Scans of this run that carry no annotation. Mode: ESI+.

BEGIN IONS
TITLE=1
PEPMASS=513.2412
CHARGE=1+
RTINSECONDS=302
101.071 30
123.118 14
141.017 11
241.068 47
279.125 16
297.131 100
298.139 15
344.133 24
363.185 18
419.240 70
420.243 21
466.241 78
467.244 28
513.241 96
END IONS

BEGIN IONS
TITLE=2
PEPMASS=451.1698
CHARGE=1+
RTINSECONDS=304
78.881 63
87.976 64
116.998 58
216.072 71
275.955 83
301.110 86
317.104 100
317.208 74
END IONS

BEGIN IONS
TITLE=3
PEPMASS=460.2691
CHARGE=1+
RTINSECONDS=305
107.086 5
119.086 100
120.089 11
129.056 3
133.065 7
135.080 27
136.084 3
147.065 2
281.138 5
415.211 6
END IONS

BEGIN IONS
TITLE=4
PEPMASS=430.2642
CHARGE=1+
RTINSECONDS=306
90.977 8
107.087 6
119.086 100
120.091 7
133.067 20
133.103 3
134.070 5
135.080 22
158.966 4
226.955 3
251.131 3
385.208 3
END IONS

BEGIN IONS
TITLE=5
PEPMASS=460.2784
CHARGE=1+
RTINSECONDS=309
107.086 4
119.086 100
120.089 11
129.055 3
133.067 5
135.080 15
149.096 2
415.211 3
END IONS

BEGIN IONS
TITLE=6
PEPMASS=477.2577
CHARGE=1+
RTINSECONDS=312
83.051 24
84.045 12
107.087 14
123.117 52
124.121 9
125.098 38
141.018 27
141.092 14
190.123 11
263.130 11
308.147 100
430.257 75
431.263 17
477.256 85
END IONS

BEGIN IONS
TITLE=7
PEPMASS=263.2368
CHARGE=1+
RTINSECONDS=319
81.070 94
93.070 27
95.086 100
107.086 32
109.101 76
119.087 27
121.102 36
123.118 42
133.101 28
135.117 34
147.117 36
149.132 26
161.132 27
245.226 94
END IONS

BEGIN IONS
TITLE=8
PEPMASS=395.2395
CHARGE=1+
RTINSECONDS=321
89.061 3
119.087 20
133.087 1
135.081 1
303.235 14
304.238 3
335.173 3
349.195 3
349.234 41
350.238 9
354.184 1
355.189 3
379.313 11
395.240 100
END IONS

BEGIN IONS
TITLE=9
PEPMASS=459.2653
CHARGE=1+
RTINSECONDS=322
119.086 53
135.082 12
291.048 2
291.078 59
292.081 11
315.194 2
347.140 54
348.144 13
403.203 100
404.206 36
415.220 4
END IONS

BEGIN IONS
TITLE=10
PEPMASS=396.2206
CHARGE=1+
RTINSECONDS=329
89.061 6
121.065 7
189.006 6
271.153 7
309.150 11
327.162 13
333.152 8
335.166 40
336.177 10
337.182 100
338.185 30
353.177 10
355.193 84
356.196 23
END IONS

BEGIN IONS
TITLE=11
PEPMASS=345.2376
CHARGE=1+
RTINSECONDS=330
81.071 1
90.977 8
95.017 1
95.087 2
97.103 1
107.087 1
109.102 1
123.118 1
149.134 1
174.129 1
299.196 13
300.204 3
301.220 4
345.238 100
END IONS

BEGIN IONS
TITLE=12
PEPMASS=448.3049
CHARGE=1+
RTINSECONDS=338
133.066 5
145.065 28
201.127 100
202.134 17
203.146 5
257.189 16
273.148 18
283.133 12
301.143 23
319.154 58
320.158 14
329.210 12
375.216 67
376.220 22
END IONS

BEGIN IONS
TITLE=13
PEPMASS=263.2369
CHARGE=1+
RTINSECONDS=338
81.070 79
83.086 66
93.070 33
95.086 100
97.102 67
107.086 32
109.101 67
121.101 51
123.117 32
135.117 52
149.132 39
245.226 28
247.242 68
263.241 94
END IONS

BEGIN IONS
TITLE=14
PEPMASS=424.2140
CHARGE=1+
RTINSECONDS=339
189.006 2
257.083 3
331.135 2
333.151 6
335.166 31
336.168 7
337.182 100
338.185 26
339.186 5
353.176 6
355.193 96
356.196 26
357.197 4
378.209 4
END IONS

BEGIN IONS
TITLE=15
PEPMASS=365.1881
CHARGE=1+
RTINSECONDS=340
174.990 9
189.008 9
279.104 12
281.120 24
283.135 10
299.130 31
301.146 96
302.149 21
303.146 19
319.156 100
320.159 21
321.157 16
337.167 13
342.172 8
END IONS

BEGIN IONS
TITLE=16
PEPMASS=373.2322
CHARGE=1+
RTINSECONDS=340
83.087 2
90.977 60
95.087 2
123.118 3
327.172 3
327.227 100
328.230 23
329.241 5
373.233 26
END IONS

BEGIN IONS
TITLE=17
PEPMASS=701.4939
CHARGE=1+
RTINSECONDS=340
89.060 7
90.977 53
133.087 3
327.190 5
327.226 100
328.230 21
351.256 3
373.188 4
373.232 100
374.235 24
END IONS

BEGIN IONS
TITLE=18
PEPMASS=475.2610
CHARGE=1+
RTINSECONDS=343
213.034 5
289.062 100
290.065 19
307.073 26
345.125 75
346.128 20
363.135 53
364.139 12
401.187 49
402.190 14
419.198 99
420.201 33
421.211 5
475.262 17
END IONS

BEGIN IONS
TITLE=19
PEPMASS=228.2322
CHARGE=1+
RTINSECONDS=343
81.071 2
83.087 9
84.082 13
95.087 3
97.103 6
110.073 3
119.977 5
148.089 2
163.967 7
187.101 3
188.095 3
188.107 4
210.225 3
228.236 100
END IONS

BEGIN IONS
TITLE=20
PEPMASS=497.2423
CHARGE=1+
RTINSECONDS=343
85.077 9
85.103 6
89.060 100
90.064 6
133.086 63
134.091 7
171.016 10
177.113 21
195.140 3
239.152 4
283.175 55
284.179 17
441.189 13
497.242 67
END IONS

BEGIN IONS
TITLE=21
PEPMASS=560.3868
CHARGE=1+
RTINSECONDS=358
85.077 6
171.139 5
254.287 4
291.083 19
292.086 5
347.140 53
348.150 4
403.202 100
404.206 37
405.216 6
459.265 63
460.279 16
515.328 56
516.333 29
END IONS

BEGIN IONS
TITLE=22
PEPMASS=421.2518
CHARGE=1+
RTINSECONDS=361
171.140 12
174.992 9
189.006 13
335.166 25
336.176 8
337.182 16
339.196 15
355.192 23
357.208 100
358.212 29
359.210 20
375.218 53
376.222 15
377.221 13
END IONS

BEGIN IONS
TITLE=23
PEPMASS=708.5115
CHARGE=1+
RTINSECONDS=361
327.084 9
383.140 29
384.151 8
439.203 53
440.206 19
495.265 100
496.268 43
551.328 57
552.332 29
607.391 53
608.395 30
663.451 48
664.456 29
665.473 8
END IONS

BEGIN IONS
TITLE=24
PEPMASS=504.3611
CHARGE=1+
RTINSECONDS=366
112.089 6
235.055 27
291.082 18
291.120 60
292.121 9
347.142 24
347.176 100
348.186 25
403.208 41
403.251 33
404.211 16
404.254 9
459.309 25
460.315 6
END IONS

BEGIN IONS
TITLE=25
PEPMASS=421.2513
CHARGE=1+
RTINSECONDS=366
174.990 10
177.005 7
189.008 11
335.166 18
337.181 20
339.198 13
353.177 7
355.192 24
357.208 100
358.211 28
359.209 19
375.218 52
376.222 13
377.221 14
END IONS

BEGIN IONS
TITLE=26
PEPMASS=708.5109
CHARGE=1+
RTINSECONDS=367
327.077 7
383.140 23
384.145 8
439.203 53
440.206 17
495.265 100
496.269 41
497.271 6
551.328 51
552.331 23
607.390 51
608.394 26
663.453 46
664.456 28
END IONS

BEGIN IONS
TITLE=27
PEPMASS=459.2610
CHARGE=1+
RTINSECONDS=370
119.087 30
135.082 12
235.055 10
291.048 4
291.078 63
291.113 8
292.086 10
347.146 50
347.182 20
348.149 12
348.182 5
403.202 100
404.205 28
459.265 15
END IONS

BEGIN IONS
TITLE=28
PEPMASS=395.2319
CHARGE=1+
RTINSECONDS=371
110.072 24
158.997 23
173.012 41
174.992 52
177.007 35
189.008 72
256.887 27
303.233 25
327.166 33
331.179 100
333.176 23
349.194 96
349.241 99
350.242 48
END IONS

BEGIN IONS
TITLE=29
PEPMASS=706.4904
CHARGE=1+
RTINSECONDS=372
89.061 5
133.087 6
327.080 6
383.139 26
439.202 52
440.208 10
495.266 100
496.279 21
551.328 43
552.339 7
607.391 40
608.397 11
663.454 42
664.467 15
END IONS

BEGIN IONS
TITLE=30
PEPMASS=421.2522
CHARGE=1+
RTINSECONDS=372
149.025 10
173.013 9
174.992 9
189.008 11
335.172 23
337.182 18
339.203 14
355.192 26
357.208 100
358.211 25
359.209 20
375.217 46
376.230 14
377.227 12
END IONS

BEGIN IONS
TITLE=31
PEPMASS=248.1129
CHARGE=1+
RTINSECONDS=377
81.071 13
109.077 13
110.073 16
111.093 10
112.088 11
124.089 40
137.082 66
161.082 100
162.087 11
163.100 10
165.079 12
179.092 87
207.091 13
220.119 28
END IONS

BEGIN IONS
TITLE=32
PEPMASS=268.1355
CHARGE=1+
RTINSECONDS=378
81.071 13
89.061 50
95.087 31
98.986 100
133.088 26
147.068 13
187.101 12
195.123 81
213.130 14
223.121 30
227.106 26
228.235 20
229.122 10
268.137 33
END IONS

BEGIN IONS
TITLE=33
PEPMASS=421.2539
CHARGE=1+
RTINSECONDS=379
85.077 11
89.061 11
149.024 15
189.008 21
335.171 18
337.187 11
339.203 20
355.200 27
357.208 100
358.217 25
359.216 26
375.218 58
376.227 23
377.225 9
END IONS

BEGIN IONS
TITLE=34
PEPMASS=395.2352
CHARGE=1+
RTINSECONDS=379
83.086 19
85.066 22
95.087 19
110.072 23
174.992 28
177.007 24
189.008 77
327.167 21
331.182 55
349.193 62
349.242 100
350.242 22
354.380 24
372.199 19
END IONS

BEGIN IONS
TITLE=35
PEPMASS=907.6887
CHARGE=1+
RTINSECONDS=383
171.016 21
213.007 30
214.989 32
229.002 100
230.005 10
247.016 28
255.001 15
281.111 19
307.216 19
433.297 59
434.306 10
475.406 9
601.487 68
602.486 32
END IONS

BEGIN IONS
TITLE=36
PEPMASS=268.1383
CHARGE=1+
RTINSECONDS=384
81.071 10
89.061 28
95.087 11
98.985 100
110.073 11
133.088 18
147.068 10
185.003 11
195.123 60
205.110 9
223.120 30
227.107 30
229.121 10
268.136 29
END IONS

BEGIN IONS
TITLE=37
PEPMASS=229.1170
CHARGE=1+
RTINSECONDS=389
106.041 18
110.073 15
122.073 9
130.967 11
147.068 46
147.081 17
148.089 16
149.084 14
161.084 9
187.098 42
188.094 16
188.108 100
189.113 18
190.111 9
END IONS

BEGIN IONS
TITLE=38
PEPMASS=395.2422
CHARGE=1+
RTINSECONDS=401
85.077 7
112.088 7
116.973 7
173.012 6
174.993 6
189.007 8
258.150 6
287.204 6
292.681 6
303.232 6
331.180 7
349.195 15
349.241 44
395.240 100
END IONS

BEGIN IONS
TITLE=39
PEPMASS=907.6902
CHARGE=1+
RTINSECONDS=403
171.017 20
197.014 25
213.009 30
214.989 39
229.001 100
230.005 20
232.998 10
240.986 16
247.012 32
267.092 10
281.109 15
433.298 48
601.485 64
602.488 34
END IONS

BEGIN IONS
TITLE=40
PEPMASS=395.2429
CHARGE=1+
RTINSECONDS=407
81.071 4
109.102 6
116.973 4
173.012 7
174.991 4
189.008 5
287.205 5
300.802 4
303.233 7
331.182 6
349.195 10
349.241 39
350.241 7
395.240 100
END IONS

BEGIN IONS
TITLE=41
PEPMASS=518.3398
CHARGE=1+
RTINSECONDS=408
85.077 7
95.087 5
110.133 4
248.080 5
251.051 32
307.109 61
363.171 100
364.181 23
405.419 5
419.233 63
420.244 8
457.979 5
475.307 21
476.302 8
END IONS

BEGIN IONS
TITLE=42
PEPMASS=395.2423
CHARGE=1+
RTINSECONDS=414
110.073 4
112.088 4
116.973 5
123.092 4
173.013 6
174.992 7
189.008 8
303.235 15
331.183 7
333.177 5
349.193 17
349.241 40
350.245 16
395.241 100
END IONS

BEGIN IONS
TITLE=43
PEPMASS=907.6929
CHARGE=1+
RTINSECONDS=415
171.016 16
197.014 19
213.010 25
214.989 35
229.002 100
230.004 8
233.000 16
247.013 27
255.003 8
281.110 9
433.299 37
434.308 18
601.486 57
602.489 31
END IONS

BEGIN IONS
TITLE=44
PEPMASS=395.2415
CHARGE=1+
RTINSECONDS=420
78.015 4
97.994 4
100.008 3
126.104 5
173.011 5
174.992 8
177.008 5
189.008 16
203.023 6
231.787 4
331.184 17
349.194 13
349.241 34
395.241 100
END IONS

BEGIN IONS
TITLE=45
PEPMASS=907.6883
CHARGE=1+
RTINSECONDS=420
171.016 10
197.014 19
213.007 38
214.986 37
229.001 100
230.004 17
233.000 19
247.016 31
267.092 14
283.089 10
433.297 65
434.310 22
601.486 77
602.488 39
END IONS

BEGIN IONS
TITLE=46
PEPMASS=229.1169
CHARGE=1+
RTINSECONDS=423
106.041 11
110.073 14
122.073 8
147.068 45
147.081 17
148.088 15
149.084 16
161.082 11
187.098 38
188.094 19
188.108 100
189.114 19
190.111 10
212.096 8
END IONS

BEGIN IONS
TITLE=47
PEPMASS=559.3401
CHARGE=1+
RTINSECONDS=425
85.077 5
95.050 9
127.023 6
128.923 6
149.098 5
188.980 5
204.954 12
222.965 76
223.968 8
261.021 5
279.027 100
280.031 16
281.024 8
335.089 14
END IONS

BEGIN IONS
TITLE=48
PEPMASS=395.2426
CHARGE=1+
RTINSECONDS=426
85.077 10
112.089 4
116.973 3
173.012 4
174.992 12
185.012 3
189.008 11
203.024 3
303.234 11
331.183 11
349.194 16
349.241 31
350.243 6
395.241 100
END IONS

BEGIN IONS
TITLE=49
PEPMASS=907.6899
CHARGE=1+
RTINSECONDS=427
91.058 15
171.016 22
197.014 28
213.006 37
214.986 34
229.005 100
233.000 20
247.016 32
267.093 10
281.109 18
433.299 43
434.308 20
601.486 68
602.486 42
END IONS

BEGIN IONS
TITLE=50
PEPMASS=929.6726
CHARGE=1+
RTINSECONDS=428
78.217 3
102.741 3
434.289 4
698.314 4
929.670 100
END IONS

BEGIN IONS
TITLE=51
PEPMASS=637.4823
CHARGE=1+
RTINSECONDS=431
177.130 17
191.109 13
219.104 13
233.190 71
234.198 18
295.175 21
349.223 20
395.229 14
433.282 18
451.291 13
563.409 31
564.423 16
619.473 100
620.476 66
END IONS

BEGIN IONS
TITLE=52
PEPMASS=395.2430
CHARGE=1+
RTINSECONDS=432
85.077 2
110.073 3
112.088 2
116.973 2
173.012 2
174.992 7
189.008 10
303.235 10
331.184 9
349.195 10
349.241 40
350.244 11
367.201 2
395.241 100
END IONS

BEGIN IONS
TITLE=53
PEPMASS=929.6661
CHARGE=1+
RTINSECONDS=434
92.888 2
165.893 2
787.931 2
911.737 2
929.671 100
END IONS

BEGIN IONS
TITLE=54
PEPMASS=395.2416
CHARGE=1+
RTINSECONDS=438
87.093 2
110.072 3
112.088 2
167.038 2
173.012 3
174.992 4
176.987 2
189.007 7
303.233 10
331.182 9
349.194 9
349.241 34
350.244 9
395.240 100
END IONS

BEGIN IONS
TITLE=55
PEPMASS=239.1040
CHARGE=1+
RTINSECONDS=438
81.046 10
120.057 14
122.073 11
159.067 21
161.082 79
173.084 13
175.101 11
178.962 11
179.095 36
187.101 11
200.093 38
201.102 17
202.109 100
220.119 87
END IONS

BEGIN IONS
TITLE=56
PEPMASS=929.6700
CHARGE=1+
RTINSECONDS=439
91.924 2
91.928 2
101.907 1
929.672 100
END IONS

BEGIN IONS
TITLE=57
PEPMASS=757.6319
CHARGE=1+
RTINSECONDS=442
81.071 4
89.061 3
95.087 7
106.896 4
109.103 4
117.091 4
123.118 5
147.937 4
190.948 4
392.253 4
535.781 4
630.409 4
655.755 4
757.630 100
END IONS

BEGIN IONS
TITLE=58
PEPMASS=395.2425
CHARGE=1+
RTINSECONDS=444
90.978 9
112.088 2
158.966 7
173.013 3
177.007 3
189.008 4
206.120 9
303.234 12
331.183 8
349.195 8
349.241 34
350.245 8
379.272 2
395.241 100
END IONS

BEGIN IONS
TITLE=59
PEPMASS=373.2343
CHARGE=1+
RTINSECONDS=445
90.888 5
90.977 88
99.081 5
112.088 5
180.215 6
201.891 6
305.031 5
327.194 11
327.226 100
328.235 24
329.250 7
338.933 6
373.239 28
END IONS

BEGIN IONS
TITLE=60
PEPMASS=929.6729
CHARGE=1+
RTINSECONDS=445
116.921 1
122.079 1
173.084 1
256.915 1
929.671 100
END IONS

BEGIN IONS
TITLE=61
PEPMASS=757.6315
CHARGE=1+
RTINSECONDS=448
81.071 10
83.087 3
90.095 2
95.087 12
97.102 3
109.102 9
172.029 2
228.860 2
481.431 3
507.449 3
541.077 2
543.446 3
757.631 100
END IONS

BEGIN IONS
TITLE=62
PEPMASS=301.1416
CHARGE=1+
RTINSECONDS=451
80.949 6
83.061 6
90.978 7
99.891 6
107.023 9
109.077 12
110.073 9
112.089 12
136.088 9
148.088 6
211.130 9
261.072 7
261.188 17
301.146 100
END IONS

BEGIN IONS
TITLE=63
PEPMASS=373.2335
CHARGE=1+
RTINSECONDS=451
80.949 4
90.978 55
110.951 3
119.902 3
173.821 3
173.877 3
201.184 3
327.227 100
328.231 26
366.284 3
END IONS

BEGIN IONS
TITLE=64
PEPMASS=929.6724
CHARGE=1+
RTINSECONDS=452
112.088 1
124.932 1
131.035 1
181.903 1
324.242 1
543.027 1
929.672 100
END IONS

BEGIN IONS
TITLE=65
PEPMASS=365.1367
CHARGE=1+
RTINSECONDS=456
90.978 45
91.881 24
109.103 28
110.073 100
112.088 32
143.820 25
162.999 37
184.891 58
220.111 27
257.231 34
319.227 51
END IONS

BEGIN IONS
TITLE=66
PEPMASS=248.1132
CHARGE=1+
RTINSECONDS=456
95.062 9
109.078 11
110.073 13
111.093 11
122.073 9
124.089 38
137.084 61
161.085 100
165.080 12
179.096 84
180.099 10
202.112 14
207.091 14
220.119 30
END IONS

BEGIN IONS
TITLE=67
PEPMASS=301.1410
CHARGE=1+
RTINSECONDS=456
80.949 31
83.061 29
85.077 35
90.978 46
95.062 29
97.077 39
109.077 29
110.073 100
112.088 78
136.088 34
151.099 35
164.096 28
211.129 29
261.189 37
END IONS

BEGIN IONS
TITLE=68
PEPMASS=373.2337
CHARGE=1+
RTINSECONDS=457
90.977 79
110.072 3
148.088 3
327.193 6
327.227 100
328.230 32
365.447 3
373.237 30
END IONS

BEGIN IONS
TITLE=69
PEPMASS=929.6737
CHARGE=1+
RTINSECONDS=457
85.086 1
495.974 1
588.865 1
929.671 100
END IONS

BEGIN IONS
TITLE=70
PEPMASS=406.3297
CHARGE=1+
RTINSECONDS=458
80.949 4
85.077 8
110.073 5
162.104 5
360.325 74
361.334 27
406.329 100
END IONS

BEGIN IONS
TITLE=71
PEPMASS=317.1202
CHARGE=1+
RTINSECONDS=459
80.948 24
82.942 2
82.946 11
85.077 2
90.978 11
95.061 3
104.917 2
110.072 3
112.088 2
149.112 2
271.876 2
301.183 3
317.120 100
END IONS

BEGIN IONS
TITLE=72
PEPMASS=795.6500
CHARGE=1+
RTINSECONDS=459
109.102 5
111.082 5
121.103 4
135.118 6
200.131 4
295.123 4
392.427 4
427.817 4
542.435 5
556.052 5
701.314 4
724.096 5
767.468 4
795.646 100
END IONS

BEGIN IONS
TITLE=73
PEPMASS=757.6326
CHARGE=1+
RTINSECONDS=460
81.071 8
83.087 2
95.087 10
97.102 3
109.103 7
121.103 6
481.434 3
503.414 2
515.418 2
529.437 3
543.443 3
557.463 2
736.622 2
757.630 100
END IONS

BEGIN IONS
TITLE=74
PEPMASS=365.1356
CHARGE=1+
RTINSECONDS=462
80.949 6
85.077 5
90.978 19
110.073 7
162.999 7
184.891 9
303.234 8
365.135 100
END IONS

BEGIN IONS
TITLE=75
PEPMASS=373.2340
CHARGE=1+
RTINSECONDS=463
85.077 3
90.977 78
192.217 2
317.396 2
327.193 6
327.227 100
328.231 26
329.247 3
373.236 32
END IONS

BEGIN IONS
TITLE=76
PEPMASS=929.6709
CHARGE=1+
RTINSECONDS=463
90.088 1
143.920 1
216.925 1
226.953 2
551.784 1
686.454 1
929.671 100
END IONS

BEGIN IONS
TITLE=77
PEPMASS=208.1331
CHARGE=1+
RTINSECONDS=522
84.961 15
86.061 5
143.998 7
149.060 89
150.064 7
174.987 16
184.969 81
185.928 31
185.972 5
186.969 6
192.105 16
195.066 4
203.938 100
208.136 84
END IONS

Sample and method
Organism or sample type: Homo sapiens
Mass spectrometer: Q Exactive
Preparation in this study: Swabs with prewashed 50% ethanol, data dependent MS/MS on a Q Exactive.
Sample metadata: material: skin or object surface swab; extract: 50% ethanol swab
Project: MS Group 4 Person 4.1 through 4.4
